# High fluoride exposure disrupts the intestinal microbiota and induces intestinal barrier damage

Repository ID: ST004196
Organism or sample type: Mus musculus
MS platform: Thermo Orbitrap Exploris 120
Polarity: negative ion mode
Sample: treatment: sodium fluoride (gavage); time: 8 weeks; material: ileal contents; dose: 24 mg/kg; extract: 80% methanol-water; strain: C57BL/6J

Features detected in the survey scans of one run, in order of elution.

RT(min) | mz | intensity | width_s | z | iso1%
3.43 | 358.197 | 5.1e5 | 2 | 1 | 18
3.44 | 539.287 | 9.0e5 | 2 | 1 | 35
3.44 | 544.198 | 6.6e5 | 3 | 1 | 29
3.44 | 261.124 | 6.0e5 | 5 | - | -
3.44 | 769.373 | 5.4e5 | 2 | 1 | 40
3.44 | 472.240 | 4.1e5 | 2 | 1 | 18
3.44 | 359.170 | 1.0e6 | 2 | 1 | 23
3.45 | 245.012 | 1.1e6 | 4 | 1 | 12
3.45 | 371.097 | 7.5e5 | 2 | - | -
3.45 | 755.203 | 5.8e5 | 2 | 1 | 34
3.45 | 318.109 | 4.8e5 | 2 | 1 | 18
3.45 | 190.050 | 4.2e5 | 2 | - | -
3.45 | 285.061 | 4.1e5 | 2 | - | -
3.45 | 323.124 | 1.2e6 | 2 | 1 | 15
3.45 | 327.108 | 8.6e5 | 2 | 1 | 15
3.45 | 401.156 | 6.0e5 | 2 | 1 | 31
3.45 | 344.182 | 4.1e5 | 2 | - | -
3.45 | 222.080 | 3.8e5 | 4 | - | -
3.45 | 551.140 | 3.6e5 | 2 | 1 | 39
3.46 | 389.181 | 2.9e6 | 2 | 1 | 22
3.46 | 587.234 | 1.7e6 | 2 | 1 | 32
3.46 | 313.056 | 5.2e5 | 3 | - | -
3.46 | 293.114 | 4.3e5 | 7 | - | -
3.46 | 611.160 | 4.2e5 | 3 | 1 | 30
3.46 | 301.042 | 3.7e5 | 12 | - | -
3.46 | 449.108 | 2.1e6 | 2 | 1 | 25
3.46 | 553.205 | 1.0e6 | 2 | 1 | 30
3.46 | 580.224 | 4.2e5 | 2 | 1 | 38
3.47 | 431.191 | 3.0e6 | 3 | 1 | 24
3.47 | 425.102 | 2.4e6 | 2 | 1 | 19
3.47 | 87.009 | 1.9e6 | 90 | - | -
3.47 | 469.192 | 8.0e5 | 4 | 1 | 20
3.47 | 517.228 | 6.3e5 | 2 | 1 | 24
3.47 | 421.163 | 4.0e5 | 3 | 1 | 24
3.47 | 195.810 | 3.7e5 | 3 | - | -
3.47 | 431.098 | 7.1e5 | 2 | 1 | 24
3.47 | 241.119 | 5.4e5 | 2 | - | -
3.48 | 382.113 | 2.1e6 | 2 | 1 | 19
3.48 | 348.148 | 1.1e6 | 4 | 1 | 18
3.48 | 287.124 | 5.1e5 | 2 | - | -
3.48 | 745.238 | 3.8e5 | 5 | 1 | 52
3.48 | 593.150 | 1.0e6 | 3 | 1 | 29
3.48 | 243.171 | 9.6e5 | 2 | 1 | 12
3.48 | 375.122 | 5.8e5 | 2 | 1 | 18
3.48 | 197.808 | 4.8e5 | 3 | - | -
3.48 | 623.161 | 4.4e5 | 2 | 1 | 25
3.48 | 366.158 | 3.9e5 | 4 | 1 | 21
3.49 | 504.113 | 7.4e5 | 2 | 1 | 27
3.49 | 211.024 | 4.9e5 | 3 | - | -
3.49 | 187.861 | 3.9e5 | 9 | - | -
3.49 | 412.110 | 3.7e5 | 3 | 1 | 26
3.49 | 178.051 | 1.1e6 | 2 | - | -
3.50 | 557.293 | 1.5e6 | 2 | 1 | 28
3.50 | 361.140 | 1.0e6 | 3 | 1 | 15
3.50 | 639.156 | 8.7e5 | 2 | 1 | 35
3.50 | 565.213 | 7.5e5 | 2 | 1 | 28
3.50 | 215.002 | 5.2e5 | 10 | 2 | 18
3.50 | 592.160 | 4.8e5 | 3 | - | -
3.50 | 300.135 | 4.5e5 | 3 | - | -
3.50 | 241.108 | 1.4e6 | 2 | 1 | 13
3.50 | 330.203 | 7.0e5 | 2 | 1 | 18
3.50 | 426.189 | 5.0e5 | 2 | - | -
3.51 | 387.165 | 3.1e6 | 2 | 1 | 21
3.51 | 491.266 | 3.0e6 | 2 | 1 | 30
3.51 | 537.271 | 2.7e6 | 2 | 1 | 32
3.51 | 527.242 | 7.7e5 | 2 | 1 | 24
3.51 | 239.059 | 5.3e5 | 4 | - | -
3.51 | 397.186 | 2.2e6 | 3 | 1 | 24
3.51 | 321.146 | 4.8e5 | 2 | - | -
3.51 | 440.252 | 4.3e5 | 3 | 1 | 24
3.52 | 365.181 | 2.0e6 | 2 | 1 | 16
3.52 | 278.106 | 6.6e5 | 2 | 1 | 14
3.52 | 679.261 | 6.0e5 | 2 | 1 | 41
3.52 | 381.075 | 5.4e5 | 3 | 1 | 19
3.52 | 559.206 | 4.5e5 | 4 | - | -
3.52 | 541.195 | 1.2e6 | 3 | 1 | 23
3.52 | 404.191 | 9.2e5 | 2 | 1 | 21
3.52 | 248.096 | 8.7e5 | 2 | - | -
3.53 | 309.101 | 2.6e6 | 6 | 1 | 14
3.53 | 165.019 | 1.9e6 | 15 | - | -
3.53 | 991.243 | 1.4e6 | 2 | 1 | 51
3.53 | 708.128 | 1.1e6 | 2 | 1 | 36
3.53 | 628.112 | 3.9e5 | 2 | - | -
3.53 | 451.079 | 2.5e6 | 2 | 1 | 25
3.53 | 478.098 | 1.5e6 | 2 | 1 | 23
3.53 | 447.154 | 8.6e5 | 2 | 1 | 18
3.53 | 357.213 | 5.9e5 | 2 | 1 | 19
3.53 | 253.050 | 5.1e5 | 2 | 1 | 22
3.53 | 581.129 | 3.8e5 | 2 | 1 | 31
3.53 | 215.092 | 3.8e5 | 5 | - | -
3.54 | 281.139 | 1.6e6 | 2 | 1 | 14
3.54 | 203.092 | 8.5e5 | 2 | 1 | 13
3.54 | 337.150 | 7.3e5 | 2 | - | -
3.54 | 473.166 | 4.2e5 | 2 | 1 | 27
3.54 | 561.254 | 3.9e5 | 3 | 1 | 35
3.54 | 250.072 | 2.6e6 | 2 | 1 | 16
3.54 | 609.145 | 2.6e6 | 2 | 1 | 32
3.54 | 605.244 | 2.5e6 | 2 | 1 | 32
3.54 | 241.119 | 1.0e6 | 2 | 1 | 10
3.54 | 158.082 | 5.2e5 | 2 | - | -
3.55 | 279.090 | 2.8e6 | 3 | 1 | 11
3.55 | 491.119 | 2.6e6 | 2 | 1 | 27
3.55 | 403.160 | 1.7e6 | 5 | - | -
3.55 | 399.165 | 7.1e5 | 3 | - | -
3.55 | 371.230 | 4.1e5 | 2 | - | -
3.55 | 172.098 | 2.8e6 | 2 | 1 | 10
3.55 | 277.155 | 7.3e5 | 2 | 1 | 16
3.55 | 216.087 | 6.4e5 | 2 | 1 | 12
3.55 | 331.118 | 5.5e5 | 2 | 1 | 25
3.55 | 185.027 | 4.6e5 | 3 | - | -
3.56 | 363.108 | 1.4e6 | 3 | 1 | 20
3.56 | 641.291 | 4.0e5 | 2 | 2 | 73
3.56 | 664.294 | 2.3e6 | 2 | 2 | 70
3.56 | 533.129 | 1.7e6 | 2 | 1 | 28
3.56 | 246.098 | 6.0e5 | 4 | 1 | 12
3.56 | 222.026 | 5.6e5 | 2 | - | -
3.56 | 687.296 | 4.4e5 | 2 | 2 | 74
3.56 | 247.064 | 3.7e5 | 3 | - | -
3.57 | 157.050 | 1.4e6 | 2 | 1 | 8
3.57 | 679.299 | 7.7e5 | 2 | 2 | 67
3.57 | 656.296 | 6.8e5 | 2 | 2 | 58
3.57 | 370.063 | 4.9e5 | 4 | 1 | 18
3.57 | 230.139 | 1.6e6 | 2 | 1 | 11
3.57 | 323.116 | 6.3e5 | 3 | 1 | 17
3.58 | 482.229 | 1.5e6 | 2 | 1 | 29
3.58 | 472.200 | 1.1e6 | 2 | 1 | 48
3.58 | 435.141 | 8.8e5 | 2 | 1 | 22
3.58 | 530.228 | 4.2e5 | 2 | - | -
3.58 | 499.219 | 3.6e5 | 2 | 1 | 24
3.58 | 287.186 | 2.5e6 | 2 | 1 | 17
3.58 | 305.106 | 1.0e6 | 3 | - | -
3.58 | 356.182 | 5.1e5 | 3 | - | -
3.59 | 306.101 | 1.3e6 | 3 | 1 | 15
3.59 | 381.191 | 4.8e5 | 3 | 1 | 21
3.59 | 486.256 | 1.8e6 | 2 | 1 | 26
3.59 | 603.229 | 7.4e5 | 2 | 1 | 36
3.59 | 491.176 | 4.2e5 | 2 | - | -
3.59 | 320.153 | 3.7e5 | 2 | 1 | 18
3.60 | 401.181 | 2.4e6 | 2 | 1 | 20
3.60 | 206.082 | 7.1e5 | 2 | - | -
3.60 | 471.187 | 5.1e5 | 2 | - | -
3.60 | 495.104 | 5.0e5 | 2 | 1 | 35
3.60 | 370.134 | 3.9e5 | 3 | 1 | 26
3.60 | 441.177 | 3.9e5 | 3 | - | -
3.60 | 459.129 | 1.5e6 | 2 | 1 | 29
3.60 | 257.139 | 7.5e5 | 2 | 1 | 17
3.60 | 365.196 | 6.2e5 | 2 | 1 | 24
3.60 | 421.183 | 5.7e5 | 2 | 1 | 24
3.61 | 361.095 | 2.3e6 | 4 | 1 | 15
3.61 | 466.234 | 1.4e6 | 2 | 1 | 31
3.61 | 583.268 | 1.2e6 | 2 | 2 | 60
3.61 | 379.106 | 3.6e5 | 4 | - | -
3.61 | 593.150 | 7.2e5 | 3 | 1 | 31
3.61 | 381.075 | 5.8e5 | 3 | 1 | 14
3.61 | 277.155 | 5.2e5 | 2 | 1 | 20
3.62 | 247.118 | 1.6e6 | 3 | 1 | 13
3.62 | 217.108 | 1.3e6 | 2 | 1 | 12
3.62 | 213.963 | 9.3e5 | 7 | - | -
3.62 | 449.202 | 8.6e5 | 3 | 1 | 19
3.62 | 423.186 | 5.9e5 | 2 | 1 | 25
3.62 | 420.169 | 5.5e5 | 3 | - | -
3.62 | 158.082 | 4.7e5 | 3 | - | -
3.62 | 489.197 | 4.4e5 | 2 | 1 | 26
3.62 | 197.808 | 4.0e5 | 6 | - | -
3.62 | 229.144 | 9.1e5 | 2 | 1 | 15
3.62 | 685.299 | 8.5e5 | 3 | 2 | 64
3.62 | 289.075 | 3.7e5 | 5 | - | -
3.63 | 473.108 | 1.2e6 | 2 | 1 | 24
3.63 | 294.098 | 1.4e6 | 3 | 1 | 21
3.63 | 535.181 | 9.6e5 | 2 | 1 | 33
3.63 | 415.103 | 2.3e6 | 2 | 1 | 24
3.63 | 655.288 | 6.6e5 | 3 | 2 | 75
3.63 | 700.304 | 3.8e5 | 3 | - | -
3.64 | 239.092 | 2.6e6 | 2 | 1 | 11
3.64 | 335.125 | 1.3e6 | 2 | 1 | 17
3.64 | 649.287 | 5.7e5 | 1 | - | -
3.64 | 238.083 | 3.6e5 | 3 | - | -
3.64 | 146.061 | 3.6e5 | 2 | - | -
3.64 | 390.202 | 3.6e5 | 2 | - | -
3.64 | 241.108 | 2.5e6 | 2 | 1 | 13
3.64 | 230.103 | 1.6e6 | 2 | 1 | 10
3.64 | 651.282 | 1.3e6 | 3 | 2 | 68
3.64 | 647.304 | 1.2e6 | 2 | - | -
3.64 | 549.254 | 6.2e5 | 2 | 1 | 29
3.64 | 239.059 | 6.1e5 | 3 | - | -
3.64 | 399.165 | 5.3e5 | 2 | - | -
3.64 | 728.822 | 4.6e5 | 2 | 2 | 91
3.64 | 433.113 | 4.3e5 | 2 | - | -
3.64 | 283.085 | 3.7e5 | 5 | - | -
3.65 | 633.292 | 2.0e6 | 2 | 2 | 73
3.65 | 72.922 | 1.6e6 | 1 | - | -
3.65 | 674.285 | 1.5e6 | 2 | 2 | 65
3.65 | 192.066 | 1.4e6 | 2 | 1 | 15
3.65 | 565.192 | 1.1e6 | 2 | 1 | 35
3.65 | 72.978 | 1.1e6 | 2 | - | -
3.65 | 202.108 | 1.0e6 | 2 | 1 | 11
3.65 | 609.145 | 7.5e5 | 3 | 1 | 34
3.65 | 73.034 | 4.5e5 | 2 | - | -
3.65 | 275.103 | 4.4e5 | 2 | - | -
3.65 | 281.139 | 4.3e5 | 4 | - | -
3.65 | 690.289 | 4.2e5 | 2 | 2 | 58
3.65 | 212.092 | 4.2e5 | 2 | - | -
3.65 | 285.170 | 3.8e5 | 2 | - | -
3.65 | 535.108 | 2.4e6 | 3 | 1 | 26
3.65 | 467.166 | 1.8e6 | 2 | 1 | 27
3.65 | 347.134 | 1.8e6 | 2 | 1 | 14
3.65 | 516.263 | 5.0e5 | 4 | 1 | 37
3.65 | 409.059 | 3.9e5 | 4 | - | -
3.66 | 387.092 | 1.7e6 | 2 | 1 | 22
3.66 | 722.336 | 5.1e5 | 3 | 2 | 74
3.66 | 553.322 | 4.6e5 | 4 | 1 | 27
3.66 | 369.191 | 3.8e5 | 2 | 1 | 22
3.66 | 427.196 | 3.7e5 | 3 | 1 | 34
3.66 | 699.332 | 3.6e5 | 3 | 2 | 86
3.67 | 380.174 | 1.6e6 | 3 | 1 | 18
3.67 | 666.287 | 5.2e5 | 2 | 2 | 52
3.67 | 292.122 | 4.4e5 | 3 | - | -
3.67 | 317.124 | 4.0e5 | 2 | - | -
3.67 | 433.207 | 3.8e5 | 3 | - | -
3.67 | 307.121 | 2.9e6 | 3 | 1 | 14
3.67 | 237.080 | 1.6e6 | 7 | - | -
3.67 | 317.160 | 4.1e5 | 2 | - | -
3.68 | 340.187 | 1.1e6 | 3 | 1 | 18
3.68 | 461.108 | 7.4e5 | 3 | 1 | 30
3.68 | 339.111 | 7.0e5 | 4 | 1 | 17
3.68 | 379.142 | 5.0e5 | 4 | - | -
3.68 | 321.101 | 3.3e6 | 4 | 1 | 14
3.68 | 261.134 | 1.3e6 | 3 | 1 | 14
3.68 | 401.181 | 1.1e6 | 2 | 1 | 22
3.68 | 392.138 | 9.5e5 | 3 | 1 | 22
3.68 | 259.155 | 8.5e5 | 3 | 1 | 13
3.68 | 739.186 | 6.9e5 | 3 | 1 | 46
3.68 | 121.029 | 6.5e5 | 3 | - | -
3.68 | 349.001 | 5.4e5 | 4 | 1 | 17
3.68 | 417.118 | 5.2e5 | 2 | 1 | 25
3.68 | 604.273 | 4.4e5 | 3 | 1 | 33
3.69 | 495.118 | 6.7e5 | 6 | 1 | 23
3.69 | 172.098 | 1.6e6 | 2 | 1 | 12
3.69 | 227.128 | 1.0e6 | 4 | 1 | 16
3.69 | 348.148 | 4.0e5 | 3 | - | -
3.69 | 197.808 | 3.8e5 | 3 | - | -
3.70 | 307.085 | 7.9e5 | 5 | - | -
3.70 | 377.098 | 4.4e5 | 2 | - | -
3.70 | 435.223 | 4.0e5 | 4 | 1 | 36
3.70 | 405.174 | 3.6e5 | 3 | - | -
3.70 | 241.108 | 3.0e6 | 2 | 1 | 13
3.70 | 533.129 | 3.8e5 | 2 | - | -
3.70 | 503.119 | 3.0e6 | 3 | 1 | 26
3.70 | 537.080 | 1.7e6 | 2 | 1 | 27
3.70 | 501.103 | 1.3e6 | 2 | 1 | 27
3.70 | 278.066 | 1.1e6 | 4 | 1 | 16
3.70 | 487.124 | 9.3e5 | 2 | 1 | 27
3.70 | 564.099 | 9.0e5 | 2 | 1 | 17
3.70 | 569.090 | 4.0e5 | 2 | - | -
3.71 | 633.293 | 1.8e6 | 2 | 2 | 82
3.71 | 241.071 | 1.1e6 | 4 | 1 | 14
3.71 | 493.098 | 5.3e5 | 3 | - | -
3.71 | 206.082 | 2.1e6 | 2 | 1 | 14
3.71 | 207.069 | 9.9e5 | 4 | 1 | 11
3.71 | 298.042 | 5.7e5 | 4 | - | -
3.72 | 257.139 | 5.8e5 | 2 | - | -
3.72 | 542.217 | 4.1e5 | 2 | - | -
3.72 | 243.062 | 3.7e5 | 22 | - | -
3.72 | 637.177 | 6.2e5 | 3 | 1 | 33
3.72 | 803.321 | 5.6e5 | 1 | 2 | 75
3.72 | 369.064 | 4.4e5 | 4 | - | -
3.72 | 324.054 | 3.8e5 | 3 | - | -
3.73 | 399.165 | 1.5e6 | 2 | 1 | 23
3.73 | 570.256 | 1.1e6 | 2 | 2 | 51
3.73 | 664.294 | 7.7e5 | 2 | 2 | 70
3.73 | 933.208 | 4.9e5 | 1 | - | -
3.73 | 229.108 | 4.3e5 | 3 | - | -
3.73 | 494.093 | 2.2e6 | 2 | 1 | 21
3.73 | 431.097 | 2.1e6 | 2 | 1 | 27
3.73 | 552.266 | 1.5e6 | 2 | 2 | 57
3.73 | 768.320 | 1.3e6 | 2 | 2 | 77
3.73 | 269.045 | 9.4e5 | 2 | 1 | 22
3.73 | 909.208 | 7.0e5 | 2 | 1 | 43
3.73 | 634.213 | 5.5e5 | 1 | - | -
3.73 | 409.110 | 4.3e5 | 3 | - | -
3.73 | 619.112 | 4.2e5 | 2 | 1 | 33
3.73 | 791.322 | 3.9e5 | 2 | 2 | 99
3.73 | 607.166 | 3.6e5 | 2 | - | -
3.74 | 293.106 | 2.0e6 | 3 | 1 | 12
3.74 | 273.134 | 5.4e5 | 3 | - | -
3.74 | 676.293 | 5.3e5 | 2 | 2 | 70
3.74 | 521.129 | 4.5e5 | 2 | - | -
3.74 | 369.112 | 1.5e6 | 3 | 1 | 23
3.74 | 547.238 | 1.2e6 | 2 | 1 | 30
3.74 | 893.353 | 1.1e6 | 2 | 2 | 59
3.74 | 303.090 | 6.4e5 | 4 | - | -
3.74 | 417.212 | 5.2e5 | 2 | - | -
3.74 | 404.218 | 4.6e5 | 3 | 1 | 33
3.75 | 379.212 | 8.8e5 | 2 | 1 | 22
3.75 | 231.077 | 8.2e5 | 2 | 1 | 15
3.75 | 669.275 | 7.5e5 | 2 | 1 | 42
3.75 | 501.185 | 6.2e5 | 3 | 1 | 24
3.75 | 290.106 | 5.9e5 | 2 | - | -
3.75 | 447.092 | 5.4e5 | 3 | - | -
3.75 | 289.165 | 4.9e5 | 4 | - | -
3.75 | 163.040 | 1.2e6 | 3 | 1 | 12
3.75 | 75.256 | 1.1e6 | 3 | - | -
3.75 | 578.416 | 1.1e6 | 3 | 1 | 33
3.75 | 389.125 | 9.0e5 | 5 | 1 | 24
3.75 | 242.139 | 8.5e5 | 2 | 1 | 17
3.75 | 423.168 | 8.0e5 | 13 | - | -
3.75 | 75.312 | 7.4e5 | 2 | - | -
3.75 | 537.261 | 5.8e5 | 2 | 2 | 43
3.75 | 870.350 | 4.8e5 | 2 | 2 | 107
3.75 | 192.066 | 3.8e5 | 2 | - | -
3.76 | 665.281 | 9.4e5 | 2 | 1 | 46
3.76 | 695.290 | 8.4e5 | 3 | 2 | 77
3.76 | 469.208 | 7.5e5 | 4 | 1 | 28
3.76 | 264.087 | 7.1e5 | 2 | - | -
3.76 | 463.087 | 7.1e5 | 2 | 1 | 24
3.76 | 393.118 | 5.3e5 | 2 | - | -
3.76 | 672.287 | 6.8e5 | 3 | 2 | 87
3.76 | 618.270 | 5.2e5 | 2 | 2 | 57
3.76 | 701.809 | 5.0e5 | 3 | - | -
3.76 | 519.114 | 4.8e5 | 2 | - | -
3.76 | 579.207 | 4.2e5 | 2 | - | -
3.77 | 472.254 | 9.8e5 | 2 | 1 | 26
3.77 | 279.123 | 4.9e5 | 2 | - | -
3.77 | 371.128 | 8.7e5 | 3 | - | -
3.77 | 565.192 | 5.9e5 | 2 | 1 | 31
3.77 | 687.292 | 3.7e5 | 3 | 2 | 73
3.78 | 513.197 | 4.7e5 | 2 | - | -
3.78 | 565.119 | 1.7e6 | 3 | 1 | 30
3.78 | 621.267 | 7.1e5 | 3 | 1 | 36
3.78 | 563.344 | 4.9e5 | 2 | 1 | 37
3.79 | 662.296 | 1.8e6 | 4 | 2 | 64
3.79 | 323.116 | 1.8e6 | 5 | - | -
3.79 | 417.176 | 7.2e5 | 2 | 1 | 18
3.79 | 544.233 | 6.4e5 | 4 | 1 | 33
3.79 | 403.142 | 4.0e5 | 5 | - | -
3.79 | 498.253 | 3.7e5 | 5 | - | -
3.80 | 245.093 | 3.2e6 | 2 | 1 | 14
3.80 | 405.158 | 1.8e6 | 5 | 1 | 19
3.80 | 535.108 | 1.6e6 | 3 | 1 | 24
3.80 | 307.102 | 5.5e5 | 5 | - | -
3.80 | 415.196 | 5.2e5 | 2 | - | -
3.80 | 648.800 | 5.1e5 | 2 | 2 | 39
3.80 | 289.083 | 5.0e5 | 2 | - | -
3.80 | 671.303 | 4.3e5 | 3 | 2 | 60
3.80 | 329.103 | 3.9e5 | 2 | - | -
3.80 | 503.266 | 9.8e5 | 3 | 1 | 23
3.80 | 256.038 | 7.6e5 | 2 | - | -
3.80 | 251.059 | 7.3e5 | 4 | - | -
3.80 | 311.222 | 5.5e5 | 3 | - | -
3.80 | 679.150 | 5.1e5 | 3 | 1 | 35
3.80 | 234.056 | 3.9e5 | 18 | - | -
3.80 | 590.276 | 3.6e5 | 2 | 2 | 79
3.80 | 383.127 | 2.1e6 | 4 | 1 | 20
3.80 | 336.148 | 7.6e5 | 3 | - | -
3.80 | 242.139 | 7.3e5 | 2 | - | -
3.80 | 676.336 | 6.8e5 | 4 | 1 | 34
3.80 | 674.321 | 6.7e5 | 4 | 1 | 48
3.80 | 215.092 | 5.8e5 | 4 | - | -
3.80 | 528.238 | 5.6e5 | 2 | 1 | 31
3.80 | 263.095 | 3.6e5 | 3 | - | -
3.81 | 206.082 | 2.0e6 | 2 | 1 | 14
3.81 | 482.286 | 1.6e6 | 5 | 1 | 23
3.81 | 654.298 | 1.5e6 | 3 | 2 | 67
3.81 | 431.098 | 1.4e6 | 2 | 1 | 29
3.81 | 381.191 | 1.4e6 | 2 | 1 | 23
3.81 | 663.302 | 1.1e6 | 3 | 2 | 66
3.81 | 568.255 | 3.7e5 | 3 | - | -
3.81 | 519.282 | 3.6e5 | 2 | - | -
3.81 | 640.301 | 6.3e5 | 2 | 2 | 60
3.81 | 351.217 | 5.4e5 | 2 | - | -
3.81 | 535.312 | 3.8e5 | 3 | - | -
3.81 | 228.087 | 3.6e5 | 2 | - | -
3.82 | 367.212 | 8.0e5 | 2 | 1 | 21
3.82 | 460.273 | 6.6e5 | 3 | - | -
3.82 | 299.096 | 5.3e5 | 2 | - | -
3.82 | 289.165 | 4.7e5 | 3 | - | -
3.82 | 273.080 | 4.5e5 | 3 | - | -
3.82 | 203.128 | 4.1e5 | 2 | - | -
3.82 | 218.082 | 3.7e5 | 2 | - | -
3.83 | 259.118 | 1.0e6 | 3 | 1 | 13
3.83 | 261.134 | 1.0e6 | 2 | - | -
3.83 | 160.842 | 9.3e5 | 7 | - | -
3.83 | 359.207 | 8.4e5 | 5 | - | -
3.83 | 376.142 | 4.2e5 | 7 | - | -
3.83 | 248.092 | 1.0e6 | 3 | 1 | 15
3.83 | 545.259 | 9.0e5 | 3 | 2 | 61
3.83 | 430.226 | 4.8e5 | 3 | - | -
3.83 | 175.097 | 4.5e5 | 2 | - | -
3.83 | 396.933 | 4.2e5 | 2 | - | -
3.83 | 393.118 | 4.1e5 | 2 | - | -
3.83 | 272.069 | 4.0e5 | 2 | - | -
3.84 | 466.291 | 1.5e6 | 3 | 1 | 27
3.84 | 473.322 | 1.2e6 | 5 | - | -
3.84 | 299.087 | 6.5e5 | 2 | - | -
3.84 | 117.019 | 5.9e5 | 101 | - | -
3.84 | 524.203 | 5.2e5 | 2 | 1 | 32
3.84 | 421.153 | 5.2e5 | 6 | - | -
3.84 | 335.116 | 4.9e5 | 4 | - | -
3.84 | 473.188 | 4.5e5 | 2 | - | -
3.84 | 353.033 | 4.4e5 | 3 | - | -
